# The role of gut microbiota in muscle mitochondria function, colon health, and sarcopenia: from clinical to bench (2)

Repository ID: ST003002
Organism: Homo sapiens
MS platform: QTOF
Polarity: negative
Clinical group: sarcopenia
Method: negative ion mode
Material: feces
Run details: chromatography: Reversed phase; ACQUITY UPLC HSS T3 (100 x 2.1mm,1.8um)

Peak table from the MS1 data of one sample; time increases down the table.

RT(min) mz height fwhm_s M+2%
7.33 116.972 3.2e2 4 -
7.34 445.294 8.3e2 4 -
7.34 189.861 4.4e2 13 -
7.35 194.955 3.6e2 9 -
7.38 387.252 5.8e2 7 -
7.38 201.834 4.5e2 19 -
7.38 223.839 4.2e2 8 -
7.38 247.893 3.5e2 7 -
7.38 214.152 2.8e2 4 -
7.38 194.928 5.8e2 22 -
7.39 315.253 7.9e2 3 -
7.39 506.274 5.6e2 3 -
7.39 443.279 5.2e2 2 -
7.40 198.907 6.2e2 24 -
7.40 201.025 6.2e2 28 -
7.40 473.219 6.1e2 7 -
7.40 447.310 4.3e2 6 -
7.41 192.958 8.0e2 23 -
7.41 255.630 3.7e2 6 -
7.41 364.938 3.0e2 14 -
7.43 512.267 4.6e2 5 -
7.43 515.304 2.8e2 3 -
7.43 528.316 2.8e2 3 -
7.44 552.247 4.1e2 8 -
7.45 554.122 1.1e3 3 -
7.45 487.271 5.6e2 8 -
7.45 555.221 5.1e2 2 -
7.45 450.246 3.5e2 3 -
7.45 451.240 3.2e2 3 -
7.46 805.557 4.8e2 2 -
7.46 539.243 4.1e2 3 -
7.46 311.222 2.8e2 4 -
7.48 287.222 6.9e2 3 -
7.48 469.307 7.0e2 5 -
7.49 395.188 9.5e2 6 -
7.49 101.003 3.4e2 11 -
7.50 425.247 6.9e2 7 -
7.50 199.902 5.2e2 2 -
7.50 281.247 4.7e2 27 -
7.50 173.013 3.1e2 9 -
